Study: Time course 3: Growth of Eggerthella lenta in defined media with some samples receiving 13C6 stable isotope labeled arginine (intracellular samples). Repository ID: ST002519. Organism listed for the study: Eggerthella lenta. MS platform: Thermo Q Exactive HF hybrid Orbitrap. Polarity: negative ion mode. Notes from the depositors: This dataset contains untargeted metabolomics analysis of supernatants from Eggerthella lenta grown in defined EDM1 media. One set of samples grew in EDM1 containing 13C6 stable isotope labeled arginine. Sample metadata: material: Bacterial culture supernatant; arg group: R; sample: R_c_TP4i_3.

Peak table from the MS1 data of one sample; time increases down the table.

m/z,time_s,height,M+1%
501.7815,110,1.1e4,-
170.8709,112,4.2e4,-
403.8317,112,2.3e4,-
190.9384,112,1.9e4,-
216.8835,112,1.4e4,-
146.9456,112,1.3e4,-
135.0107,113,3.8e4,-
190.8885,113,2.5e4,-
91.0003,113,1.7e4,-
185.0820,113,1.9e4,-
264.9807,114,1.6e4,-
143.8651,115,6.7e4,-
113.0244,115,3.3e4,-
212.1309,115,2.7e4,-
146.9708,115,2.6e4,-
231.8713,115,1.9e4,-
190.9206,115,1.5e4,-
160.8420,115,1.6e5,-
162.8391,115,1.6e5,-
191.8552,115,1.2e5,-
211.0283,115,6.2e4,-
244.1377,115,5.8e4,-
190.9761,115,3.7e4,-
188.8616,115,3.4e4,-
113.0073,115,3.0e4,-
388.8418,115,2.6e4,-
231.9961,115,2.5e4,-
190.9194,115,2.5e4,-
146.9414,115,1.8e4,-
91.0005,115,1.8e4,-
408.8238,115,1.6e4,-
187.9073,115,1.6e4,-
192.9109,115,1.5e4,-
486.7667,115,1.5e4,-
83.0252,115,1.2e4,-
235.9086,115,1.1e4,-
185.8658,116,7.9e4,-
117.0557,116,7.5e4,-
91.0193,116,5.8e4,-
164.8361,116,5.0e4,-
182.8966,116,3.2e4,-
126.8810,116,2.8e4,-
317.8305,116,2.7e4,-
325.8625,116,2.6e4,-
190.9382,116,2.0e4,-
357.8266,116,1.6e4,-
149.9370,116,1.2e4,-
169.0177,116,1.1e4,-
217.1082,117,2.7e4,-
321.9038,117,1.1e4,-
110.9758,118,1.6e5,-
84.0091,118,1.6e4,-
123.9020,118,3.5e4,-
112.9645,118,2.5e4,-
112.9906,118,1.4e4,-
315.8335,119,3.6e4,-
343.8204,119,1.4e4,-
356.8291,120,2.0e4,-
201.0769,120,1.3e4,-
186.8977,121,1.3e5,-
215.8808,121,1.2e5,-
366.8575,121,9.7e4,-
213.8835,121,5.8e4,-
353.8493,121,5.0e4,-
217.8780,121,3.5e4,-
102.9336,121,2.1e4,-
118.0299,121,1.4e4,-
206.1552,121,1.2e4,-
228.9045,121,6.0e4,-
214.8895,121,3.1e4,-
369.8715,121,1.9e4,-
101.0608,121,1.9e4,-
314.8177,121,1.7e4,-
87.9254,122,3.2e4,-
240.8431,122,2.7e4,-
242.9620,122,2.7e4,-
216.8171,122,2.2e4,-
218.8815,122,2.0e4,-
235.9195,122,1.8e4,-
244.9753,122,1.8e4,-
224.9024,122,1.7e4,-
326.8767,122,1.7e4,-
138.0196,122,1.6e4,-
224.9152,122,1.4e4,-
193.9267,122,1.3e4,-
222.8301,123,4.7e4,-
241.9220,123,3.7e4,-
204.9322,123,3.7e4,-
101.9250,123,2.0e4,-
290.9011,123,2.0e4,-
216.8196,123,1.7e4,-
194.9058,123,1.6e4,-
199.9020,123,1.3e4,-
241.8259,123,1.5e5,-
252.9163,123,8.3e4,-
241.8803,123,6.8e4,-
372.8399,123,3.2e4,-
146.9713,123,2.5e4,-
245.9672,123,2.1e4,-
216.9341,123,2.1e4,-
250.9200,123,1.7e4,-
165.9292,123,1.6e4,-
118.9268,123,1.5e4,-
364.8624,123,1.5e4,-
63.9926,124,6.4e4,-
60.9752,124,5.3e4,-
316.9095,124,4.6e4,-
162.9400,124,4.4e4,-
93.0080,124,4.3e4,-
186.9057,124,3.9e4,-
202.9290,124,3.8e4,-
165.0404,124,2.7e4,-
246.9276,124,2.6e4,-
134.8946,124,2.3e4,-
124.9840,124,2.3e4,-
358.8268,124,2.0e4,-
226.9091,125,1.4e5,-
193.9107,125,1.4e5,-
265.9122,125,6.2e4,-
273.8839,125,5.2e4,-
182.9194,125,5.0e4,-
286.8970,125,4.8e4,-
251.8462,125,4.1e4,-
319.8890,125,3.9e4,-
379.8658,125,3.6e4,-
232.8590,125,3.4e4,-
368.8579,125,3.2e4,-
237.8864,125,3.2e4,-
303.8870,125,3.0e4,-
184.9149,125,2.7e4,-
365.8496,125,2.5e4,-
288.9128,125,2.2e4,-
211.9215,125,2.1e4,-
135.9187,125,1.8e4,-
162.9138,125,1.5e4,-
336.8792,125,1.4e5,-
122.8940,125,1.3e5,-
309.8603,125,1.1e5,-
383.8478,125,9.6e4,18
282.8411,125,7.5e4,-
276.8679,125,7.5e4,-
180.9190,125,7.5e4,-
161.9137,125,6.7e4,-
249.8488,125,6.7e4,-
269.9069,125,5.6e4,-
231.9429,125,5.4e4,-
259.8775,125,5.0e4,-
60.9762,125,4.8e4,-
180.0337,125,4.4e4,-
247.8992,125,4.4e4,-
311.8574,125,4.1e4,-
166.8917,125,4.1e4,-
205.9234,125,4.1e4,-
62.9853,125,3.8e4,-
104.9281,125,3.2e4,-
246.8642,125,2.9e4,-
211.9148,125,2.8e4,-
89.9258,125,2.7e4,-
315.9306,125,2.7e4,-
355.8501,125,2.4e4,-
231.8660,125,2.2e4,-
61.4741,125,2.1e4,-
387.8436,125,1.9e4,-
223.9120,125,1.8e4,-
261.8752,125,1.8e4,-
181.9116,125,1.6e4,-
136.0404,125,1.5e4,-
355.8210,125,1.5e4,-
389.8301,125,1.5e4,-
229.9006,125,1.3e4,-
101.9519,125,1.2e4,-
60.7252,125,1.1e4,-
157.8719,125,1.1e4,-
209.9189,126,6.0e4,-
249.9221,126,5.0e4,-
284.8383,126,4.5e4,-
188.8947,126,4.2e4,-
101.9338,126,3.0e4,-
178.9160,126,2.3e4,-
343.8370,126,2.2e4,-
61.4751,126,1.9e4,-
188.9041,126,1.9e4,-
220.9268,126,1.5e4,-
232.7640,126,1.4e4,-
201.9061,126,1.3e4,-
115.0149,126,1.1e4,-
341.8363,127,6.4e4,-
163.9136,127,4.0e4,-
222.9135,127,3.8e4,-
190.8822,127,3.2e4,-
206.9218,127,2.5e4,-
234.8561,127,2.4e4,-
212.0208,127,2.3e4,-
245.8261,127,1.9e4,-
333.8998,127,1.8e4,-
223.8722,127,1.7e4,-
221.8745,127,1.6e4,-
204.0668,127,1.4e4,-
150.9344,127,1.3e4,-
130.0510,127,1.1e5,-
